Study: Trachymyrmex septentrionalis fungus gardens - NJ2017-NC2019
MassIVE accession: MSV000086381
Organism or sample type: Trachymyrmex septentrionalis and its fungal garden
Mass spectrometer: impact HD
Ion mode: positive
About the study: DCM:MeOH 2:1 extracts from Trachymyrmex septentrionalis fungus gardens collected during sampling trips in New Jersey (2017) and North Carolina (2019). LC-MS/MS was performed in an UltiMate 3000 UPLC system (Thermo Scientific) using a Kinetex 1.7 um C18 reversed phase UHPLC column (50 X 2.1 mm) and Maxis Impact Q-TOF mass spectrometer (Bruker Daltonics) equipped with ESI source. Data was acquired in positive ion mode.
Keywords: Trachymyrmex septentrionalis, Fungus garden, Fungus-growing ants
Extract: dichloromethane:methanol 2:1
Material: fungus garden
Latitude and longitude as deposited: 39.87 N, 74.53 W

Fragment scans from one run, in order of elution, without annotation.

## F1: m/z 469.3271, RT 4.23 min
Peak m/z	107.058	119.060	133.077	145.079	159.095	161.111	173.112	175.128	187.129	201.147	203.125	205.142	233.139	453.297
Height	348	408	346	407	627	644	386	529	573	335	319	349	329	999

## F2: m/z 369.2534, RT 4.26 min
Peak m/z	67.020	81.038	95.019	95.056	107.057	111.050	147.096	159.095	217.140	333.159	335.207	367.198	367.238	369.253
Height	16	16	13	16	26	12	13	23	13	13	20	18	230	999

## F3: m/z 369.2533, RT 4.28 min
Peak m/z	93.040	95.057	119.058	123.017	123.053	133.077	135.061	140.119	147.058	161.109	209.111	253.181	367.238	369.254
Height	14	12	13	13	20	16	14	24	14	12	13	21	214	999

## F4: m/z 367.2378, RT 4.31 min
Peak m/z	91.025	98.946	105.043	111.053	119.062	133.074	159.059	159.092	175.095	179.086	184.052	365.174	365.219	367.237
Height	40	34	58	33	51	37	34	45	62	42	65	34	192	999

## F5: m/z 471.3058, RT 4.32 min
Peak m/z	119.058	121.075	133.078	145.078	147.093	159.096	161.110	173.113	187.130	203.126	205.140	453.296	454.302	471.305
Height	307	380	346	327	417	539	388	627	316	322	371	614	338	999

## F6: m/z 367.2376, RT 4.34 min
Peak m/z	95.019	109.037	109.072	119.059	123.055	124.975	133.077	159.098	161.114	182.092	254.187	365.178	365.220	367.237
Height	56	66	79	79	60	49	121	76	60	48	48	86	415	999

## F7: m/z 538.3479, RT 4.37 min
Peak m/z	86.066	104.079	105.082	124.975	184.054	185.058	186.058	258.095	337.263	502.326	520.338	521.341
Height	36	157	12	38	999	75	11	25	18	28	165	61

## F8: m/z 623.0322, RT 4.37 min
Peak m/z	289.932	331.943	351.953	393.963	413.972	415.966	455.983	457.983	475.989	477.985	540.004	541.008	558.016	623.032
Height	56	89	77	200	138	124	157	48	185	287	841	97	287	999

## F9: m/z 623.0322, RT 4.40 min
Peak m/z	289.932	331.945	351.951	393.964	413.970	415.965	455.985	457.981	475.990	477.985	540.003	541.008	558.015	623.032
Height	55	100	69	183	113	118	160	46	184	313	889	79	262	999

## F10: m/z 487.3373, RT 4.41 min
Peak m/z	119.059	133.078	145.078	147.094	159.095	161.110	173.113	175.127	187.130	189.145	441.335	467.312	485.323	487.339
Height	311	300	298	287	324	285	432	473	500	312	293	343	999	860

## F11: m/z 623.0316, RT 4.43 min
Peak m/z	289.932	331.944	351.951	393.964	413.972	415.967	455.984	457.979	475.989	477.986	540.005	541.006	558.016	623.031
Height	62	100	70	187	109	135	178	52	157	350	909	88	298	999

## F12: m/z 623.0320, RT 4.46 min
Peak m/z	289.931	331.945	351.951	393.963	413.971	415.967	455.984	457.978	475.991	477.985	540.004	541.007	558.016	623.032
Height	69	101	80	181	120	113	151	53	207	350	928	96	316	999

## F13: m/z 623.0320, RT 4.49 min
Peak m/z	289.931	290.915	331.945	351.952	393.965	413.971	415.966	455.984	475.991	477.986	540.004	541.006	558.015	623.032
Height	64	46	102	82	206	114	109	171	193	320	837	87	254	999

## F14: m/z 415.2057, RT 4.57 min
Peak m/z	91.025	103.026	105.041	107.057	109.074	119.060	120.063	133.039	135.056	135.094	136.060	149.113	171.091	184.058
Height	71	15	28	115	17	999	100	16	170	23	19	16	15	27

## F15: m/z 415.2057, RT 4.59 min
Peak m/z	91.024	105.041	107.059	108.061	111.020	119.059	120.064	133.042	135.057	136.059	147.093	149.111	161.108	184.053
Height	55	17	132	16	15	999	122	28	147	24	24	18	21	27

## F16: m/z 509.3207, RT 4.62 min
Peak m/z	97.035	147.094	157.086	165.068	175.085	184.054	185.112	201.115	413.331	461.319	493.309	506.308	507.305	509.321
Height	24	22	18	22	19	28	23	20	20	35	20	32	702	999

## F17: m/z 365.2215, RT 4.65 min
Peak m/z	177.070	237.094	239.111	317.159	363.210	365.222
Height	59	222	54	50	145	999

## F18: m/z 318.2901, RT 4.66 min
Peak m/z	95.056	109.075	144.059	146.036	172.056	173.057	252.255	254.270	264.256	270.266	274.098	282.267	289.123	300.280
Height	105	168	112	138	999	111	228	173	220	336	153	747	189	345

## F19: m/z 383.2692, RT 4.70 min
Peak m/z	109.077	133.078	195.079	221.099	239.105	381.252	383.269
Height	30	41	30	43	35	545	999

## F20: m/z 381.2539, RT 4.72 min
Peak m/z	119.060	123.093	133.077	145.078	161.109	167.082	209.098	221.100	307.140	379.211	379.277	381.253
Height	26	27	18	19	27	19	25	51	38	38	38	999

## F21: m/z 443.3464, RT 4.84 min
Peak m/z	121.075	133.077	147.094	157.079	159.095	175.092	269.176	285.173	287.188	381.310	399.320	400.324	425.337	443.347
Height	361	637	366	436	391	522	367	649	653	435	999	341	358	725

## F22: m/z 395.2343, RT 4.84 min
Peak m/z	67.018	105.041	107.058	109.071	121.076	133.075	135.095	145.077	147.095	149.109	161.115	184.054	393.225	395.234
Height	46	57	53	53	72	56	49	58	75	45	68	68	102	999

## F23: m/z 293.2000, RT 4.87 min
Peak m/z	81.039	91.026	93.041	95.019	95.057	107.020	107.058	119.057	121.077	133.078	151.088	165.106	237.134	293.200
Height	49	80	55	102	81	53	50	44	50	66	115	79	46	999

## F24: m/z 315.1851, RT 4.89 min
Peak m/z	131.061	145.043	147.058	157.044	171.060	173.075	187.093	188.095	199.094	209.115	213.111	227.128	269.177	315.184
Height	67	84	93	75	132	59	999	134	177	56	165	80	43	127

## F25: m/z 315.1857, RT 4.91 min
Peak m/z	131.061	145.042	147.059	157.043	171.059	173.076	187.093	188.097	199.094	209.115	213.110	227.126	269.179	315.186
Height	71	85	71	67	148	34	999	122	173	70	133	93	61	98

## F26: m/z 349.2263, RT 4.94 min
Peak m/z	95.056	105.046	107.057	109.074	119.059	120.065	131.064	159.086	221.100	347.212	349.226
Height	26	19	21	16	15	14	18	22	33	121	999

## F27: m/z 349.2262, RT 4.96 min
Peak m/z	85.035	93.040	109.074	121.076	134.037	147.092	154.102	184.053	187.133	221.099	347.212	349.226
Height	26	18	39	34	23	19	20	39	24	19	132	999

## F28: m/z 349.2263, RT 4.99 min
Peak m/z	81.037	93.041	107.059	121.078	131.062	145.078	161.110	163.090	185.115	197.122	221.098	235.115	347.210	349.226
Height	43	27	21	24	28	23	21	26	22	20	134	68	176	999

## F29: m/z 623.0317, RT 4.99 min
Peak m/z	289.932	331.945	351.952	393.965	413.972	415.966	455.983	457.977	475.989	477.986	540.004	541.006	558.015	623.032
Height	61	79	79	178	115	101	164	44	195	329	820	111	277	999

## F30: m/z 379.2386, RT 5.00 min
Peak m/z	86.066	124.975	133.077	145.079	184.054	185.057	209.098	221.097	235.112	279.143	377.190	377.219	377.253	379.238
Height	47	72	44	56	405	54	82	135	38	144	62	54	59	999

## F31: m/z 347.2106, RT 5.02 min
Peak m/z	91.024	97.069	109.075	119.064	145.076	184.054	221.099	222.103	223.105	235.115	345.192	347.211
Height	47	47	34	37	61	34	999	135	34	363	48	942

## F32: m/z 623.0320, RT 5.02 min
Peak m/z	289.932	331.944	351.952	393.965	413.972	415.968	455.983	457.979	475.990	477.986	540.004	541.007	558.015	623.031
Height	58	112	69	200	138	109	171	52	181	335	839	105	294	999

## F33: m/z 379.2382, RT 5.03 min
Peak m/z	93.042	95.058	124.969	137.037	184.055	209.094	221.099	222.103	263.112	278.134	279.144	347.214	377.259	379.237
Height	41	42	63	39	233	39	258	52	40	39	142	39	116	999

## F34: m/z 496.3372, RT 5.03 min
Peak m/z	86.066	104.079	109.073	124.974	184.054	185.058	189.146	258.097	313.264	453.295	478.324	493.325	494.326	496.337
Height	59	228	25	61	999	58	24	23	50	29	38	66	75	108

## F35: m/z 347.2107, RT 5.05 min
Peak m/z	95.057	107.057	123.054	135.090	173.111	184.055	221.099	222.105	235.117	347.210
Height	30	73	32	44	38	53	999	98	208	895

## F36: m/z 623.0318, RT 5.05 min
Peak m/z	331.946	351.951	393.965	413.971	415.967	455.983	457.981	475.990	477.986	478.985	540.004	541.008	558.016	623.032
Height	103	62	212	116	106	177	59	177	313	48	897	99	261	999

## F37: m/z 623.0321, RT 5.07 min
Peak m/z	289.933	331.944	351.951	393.964	413.971	415.968	455.983	457.980	475.991	477.986	540.005	541.009	558.014	623.032
Height	64	107	85	199	147	124	188	68	209	369	952	102	303	999

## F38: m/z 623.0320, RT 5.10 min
Peak m/z	289.932	331.944	351.951	393.964	413.972	415.967	455.983	457.981	475.990	477.986	540.004	541.006	558.016	623.032
Height	68	104	72	232	140	124	193	65	199	388	918	112	307	999

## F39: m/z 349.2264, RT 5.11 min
Peak m/z	147.022	149.114	221.100	239.111	276.195	347.209	349.227
Height	82	49	78	83	49	122	999

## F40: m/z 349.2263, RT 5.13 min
Peak m/z	147.062	221.114	239.111	261.084	310.299	347.213	349.227
Height	31	35	61	32	32	114	999

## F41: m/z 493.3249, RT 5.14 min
Peak m/z	93.042	95.058	109.075	119.060	121.042	121.077	123.091	137.108	147.096	159.095	165.070	184.055	491.326	493.324
Height	51	54	52	49	47	46	62	47	59	66	52	108	79	999

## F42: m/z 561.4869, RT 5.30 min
Peak m/z	95.056	109.074	123.092	184.054	307.255	405.368	419.380	428.336	431.380	433.400	449.360	543.473	559.355	561.487
Height	142	124	70	86	96	80	115	94	80	95	131	126	76	999

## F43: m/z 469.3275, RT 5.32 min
Peak m/z	121.075	133.077	173.112	175.128	187.130	189.145	205.141	217.141	233.139	235.155	317.200	423.321	467.312	469.328
Height	71	55	60	95	85	168	54	58	117	144	90	176	61	999

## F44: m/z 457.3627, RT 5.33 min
Peak m/z	95.056	105.042	109.074	135.092	145.079	147.093	149.073	149.109	159.097	175.128	189.144	439.311	455.345	457.364
Height	101	84	132	173	95	79	85	105	90	112	101	90	196	999

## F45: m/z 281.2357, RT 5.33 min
Peak m/z	81.038	83.058	93.040	95.056	97.072	109.075	119.059	121.003	121.075	133.080	147.092	149.001	150.003
Height	67	45	77	128	54	128	69	75	62	50	77	999	43

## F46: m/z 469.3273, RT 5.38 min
Peak m/z	121.075	175.128	187.130	189.145	205.142	217.141	233.138	235.153	271.193	317.202	405.310	423.319	424.324	469.327
Height	39	57	39	141	56	83	158	56	47	53	39	196	85	999

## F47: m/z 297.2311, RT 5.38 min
Peak m/z	79.023	81.039	93.041	95.056	107.058	109.074	121.075	135.093	153.106	169.138	170.143	183.118	184.122	251.223
Height	73	158	114	311	83	152	91	191	101	275	49	999	149	162

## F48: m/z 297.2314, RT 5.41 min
Peak m/z	79.023	81.039	83.056	93.041	95.056	97.036	107.059	109.074	121.075	135.092	153.105	169.139	183.119	251.222
Height	93	197	137	222	424	124	188	177	150	201	495	242	999	220

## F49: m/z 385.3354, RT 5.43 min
Peak m/z	83.055	95.057	97.036	101.043	103.022	109.074	149.111	268.287	269.289	292.288	293.276	310.300	311.298	385.334
Height	121	108	137	122	93	114	133	999	183	356	125	724	247	332

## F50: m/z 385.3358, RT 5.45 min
Peak m/z	83.055	95.057	97.036	97.072	103.023	109.074	149.110	268.287	269.290	292.289	293.275	310.300	311.298	385.336
Height	125	93	125	113	90	110	91	999	184	333	121	644	261	219

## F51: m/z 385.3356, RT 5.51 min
Peak m/z	83.055	95.056	97.036	97.072	103.022	109.074	149.110	268.287	269.290	292.289	293.285	310.300	311.298	385.335
Height	109	94	164	92	109	128	88	999	192	307	96	606	268	202

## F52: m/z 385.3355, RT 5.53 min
Peak m/z	83.055	95.057	97.036	103.023	107.058	149.110	268.287	269.290	282.304	292.288	293.286	310.300	311.298	385.335
Height	111	116	129	87	94	85	999	186	77	323	87	601	236	178

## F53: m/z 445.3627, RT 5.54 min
Peak m/z	95.056	109.074	135.093	159.095	161.074	173.076	175.092	191.087	269.177	287.188	409.340	427.353	428.356	445.363
Height	266	288	244	243	260	250	491	373	324	553	459	831	231	999

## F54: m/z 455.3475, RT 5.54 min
Peak m/z	95.057	109.074	121.075	133.076	135.093	147.092	149.076	149.110	159.095	175.129	189.145	203.162	437.335	455.346
Height	80	84	127	113	140	104	75	98	74	149	105	103	85	999

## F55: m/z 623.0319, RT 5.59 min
Peak m/z	331.944	351.952	393.965	413.972	415.968	455.983	457.978	475.991	477.986	540.004	541.007	558.015	605.238	623.033
Height	108	91	216	130	132	201	61	217	343	933	126	298	74	999

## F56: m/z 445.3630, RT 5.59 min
Peak m/z	95.056	107.058	109.074	121.075	123.091	133.078	159.097	163.090	175.092	385.303	409.339	427.353	428.355	445.363
Height	135	152	183	190	130	162	146	130	243	139	194	342	142	999

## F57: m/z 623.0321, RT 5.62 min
Peak m/z	331.944	393.963	413.971	415.968	455.982	475.989	477.986	540.005	545.216	558.016	573.213	605.239	606.244	623.032
Height	142	239	166	150	199	225	359	859	235	352	144	236	104	999

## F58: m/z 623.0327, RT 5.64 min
Peak m/z	331.944	351.952	393.964	413.971	415.969	455.983	475.989	477.986	540.005	541.009	545.215	558.015	605.239	623.032
Height	112	81	195	135	114	181	206	309	902	99	106	261	109	999

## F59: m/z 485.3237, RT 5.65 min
Peak m/z	137.110	165.106	193.104	367.292	369.306	370.311	411.319	412.322	439.315	440.315	469.327	482.296	483.303	485.324
Height	88	174	343	116	324	113	422	182	999	336	88	117	155	598

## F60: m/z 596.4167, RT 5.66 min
Peak m/z	184.054	489.225	533.216	534.226	535.230	565.243	578.407	579.417	593.240	593.370	594.242	594.360	594.405	596.417
Height	45	22	65	65	14	18	50	14	337	20	195	13	15	999

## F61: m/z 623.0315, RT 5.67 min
Peak m/z	289.932	331.945	351.951	393.964	413.971	415.967	455.983	475.990	477.986	540.004	541.005	558.016	605.240	623.032
Height	80	144	81	218	143	129	192	234	371	884	105	291	80	999

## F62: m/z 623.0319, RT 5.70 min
Peak m/z	331.944	351.951	393.964	413.971	415.965	455.984	457.977	475.989	477.986	540.004	541.009	558.015	620.442	623.031
Height	93	75	205	133	131	179	62	204	370	855	89	301	66	999

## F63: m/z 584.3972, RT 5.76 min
Peak m/z	124.013	153.032	161.075	163.030	163.052	164.014	191.051	558.016	565.397	566.381	567.384	581.364	582.372	584.397
Height	14	11	11	41	11	36	10	11	20	40	24	11	13	999

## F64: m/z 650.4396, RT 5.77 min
Peak m/z	86.065	124.974	184.054	185.058	259.155	511.398	512.401	566.247	585.411	586.419	593.238	647.411	648.419	650.430
Height	37	29	999	65	40	70	25	32	43	23	30	262	166	85

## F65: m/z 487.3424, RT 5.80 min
Peak m/z	137.108	285.172	333.197	340.265	381.310	423.320	424.324	427.315	441.329	469.327	470.331	471.333	485.108	485.361
Height	39	70	34	32	78	316	104	44	46	999	353	78	30	29

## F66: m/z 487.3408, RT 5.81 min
Peak m/z	137.109	285.177	331.182	340.267	381.268	381.306	382.309	423.320	424.324	427.313	469.327	470.332	471.335	485.321
Height	69	43	36	39	32	72	32	349	116	61	999	392	80	49

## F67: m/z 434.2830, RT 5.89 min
Peak m/z	81.039	109.075	123.004	123.092	133.076	147.094	149.107	161.115	189.144	203.164	221.099	222.102	431.310	432.313
Height	53	44	42	43	48	38	61	47	49	162	999	86	56	39

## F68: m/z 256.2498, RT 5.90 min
Peak m/z	88.047	102.062	116.080	144.114	158.138	256.250
Height	72	137	102	30	35	999

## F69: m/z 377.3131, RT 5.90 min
Peak m/z	149.109	157.080	159.094	160.102	183.095	195.101	199.132	211.133	225.147	237.148	251.165	252.170	375.294	377.309
Height	115	999	483	112	107	101	108	111	101	107	142	161	111	374

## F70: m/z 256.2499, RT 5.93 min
Peak m/z	83.053	88.047	102.062	116.081	256.249
Height	16	103	53	27	999

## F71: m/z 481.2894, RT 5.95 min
Peak m/z	140.045	151.053	161.075	167.047	168.045	207.082	355.216	356.219	357.220	373.225	374.232	383.327	479.310	481.289
Height	18	10	13	9	43	15	525	128	10	25	8	12	120	999

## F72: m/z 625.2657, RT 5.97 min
Peak m/z	393.965	413.971	455.983	475.989	477.985	538.255	540.004	541.008	558.015	565.243	566.249	622.029	623.032	625.266
Height	39	27	39	39	53	57	142	27	46	40	29	999	261	98

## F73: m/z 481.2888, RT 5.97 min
Peak m/z	140.048	168.045	184.052	207.083	355.216	356.220	357.222	373.228	374.231	383.326	384.331	479.308	479.341	481.289
Height	44	100	14	15	449	128	14	18	12	12	11	79	49	999

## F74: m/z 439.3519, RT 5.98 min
Peak m/z	107.058	109.075	119.059	121.074	133.077	135.093	147.095	149.109	163.127	177.143	189.145	191.161	203.162	439.353
Height	244	360	331	278	360	220	339	350	210	220	764	760	999	229

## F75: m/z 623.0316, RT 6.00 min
Peak m/z	331.943	351.954	393.965	413.970	415.966	455.983	475.991	477.986	538.255	540.005	541.006	558.016	565.245	623.032
Height	94	67	170	116	131	161	148	306	171	911	96	308	109	999

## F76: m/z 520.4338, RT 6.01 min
Peak m/z	102.027	163.050	184.055	231.122	467.383	468.387	477.329	478.331	479.323	502.426	503.418	517.343	518.353	520.433
Height	218	15	23	19	44	16	114	37	15	57	16	30	21	999

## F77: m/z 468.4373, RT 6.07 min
Peak m/z	85.034	95.057	102.063	123.090	311.284	312.287	328.312	368.344	369.348	453.334	454.335	465.305	466.328	468.436
Height	42	42	86	86	630	161	157	999	272	309	100	54	73	511

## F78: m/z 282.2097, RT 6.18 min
Peak m/z	81.038	106.038	134.073	135.076	170.076	201.063	210.110	211.117	212.123	282.210
Height	13	18	766	76	20	19	108	149	34	999

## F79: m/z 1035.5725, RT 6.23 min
Peak m/z	259.155	260.158	489.207	561.267	593.275	594.279	694.368	766.424	969.576	970.579	1002.573	1003.582	1004.579	1035.572
Height	348	146	286	277	596	219	177	122	394	286	779	477	150	999

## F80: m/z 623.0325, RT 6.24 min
Peak m/z	331.944	351.952	393.963	413.970	415.967	455.983	475.991	477.985	540.004	541.006	558.015	561.250	621.270	623.032
Height	131	85	186	128	118	190	205	329	890	104	283	126	208	999

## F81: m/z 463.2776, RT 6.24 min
Peak m/z	119.059	121.075	131.022	133.080	135.091	145.078	163.091	355.216	356.219	373.226	381.339	461.300	461.331	463.278
Height	9	9	13	10	12	11	9	312	77	10	10	10	15	999

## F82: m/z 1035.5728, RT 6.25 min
Peak m/z	259.155	260.159	489.208	561.268	593.275	594.280	637.302	694.365	969.579	970.578	971.579	1002.576	1003.579	1035.568
Height	304	126	158	168	370	140	116	140	372	211	157	591	404	999

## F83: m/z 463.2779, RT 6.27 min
Peak m/z	95.056	109.074	121.076	131.021	135.092	165.070	177.035	355.216	356.219	357.224	373.226	461.316	461.349	463.278
Height	8	7	8	13	8	6	11	410	87	13	21	7	8	999

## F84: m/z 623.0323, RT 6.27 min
Peak m/z	289.932	331.945	393.964	413.972	415.968	455.984	475.990	477.986	540.004	541.008	558.014	561.246	621.274	623.031
Height	57	95	173	109	99	174	173	338	892	101	302	64	60	999

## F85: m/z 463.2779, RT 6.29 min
Peak m/z	93.041	95.056	107.057	131.022	135.093	140.047	168.048	177.033	355.215	356.218	357.220	373.226	461.306	463.278
Height	9	9	13	13	11	19	12	9	381	109	10	11	15	999

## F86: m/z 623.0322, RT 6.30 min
Peak m/z	289.932	331.946	351.951	393.963	413.971	415.966	455.983	475.989	477.985	540.004	541.008	558.015	561.249	623.032
Height	52	80	85	242	131	119	188	195	341	929	101	257	49	999

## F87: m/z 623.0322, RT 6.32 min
Peak m/z	287.936	289.931	331.944	351.952	393.963	413.972	415.966	455.983	475.989	477.985	540.004	541.006	558.016	623.031
Height	52	62	128	86	225	150	127	187	220	354	937	100	321	999

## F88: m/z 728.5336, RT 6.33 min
Peak m/z	167.122	184.053	247.192	260.225	264.220	276.220	277.220	294.231	348.280	514.456	530.453	532.470	548.463	549.469
Height	282	364	179	359	197	999	226	272	172	188	250	234	723	339

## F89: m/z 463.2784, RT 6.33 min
Peak m/z	112.048	121.075	123.093	140.048	152.050	168.044	175.126	355.217	357.235	381.343	426.368	427.364	461.316	461.351
Height	204	270	287	913	294	999	200	515	215	231	483	197	321	255

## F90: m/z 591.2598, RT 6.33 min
Peak m/z	95.057	184.055	459.209	461.224	487.247	505.218	531.237	532.241	533.253	534.254	565.272	588.426	589.438	591.259
Height	39	39	30	54	36	29	306	106	313	68	34	50	125	999

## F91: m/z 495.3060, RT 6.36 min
Peak m/z	81.038	123.091	137.072	139.015	168.049	184.053	355.217	356.218	373.229	451.312	452.326	493.325	493.380	495.305
Height	10	13	11	12	13	10	256	72	11	36	10	73	23	999
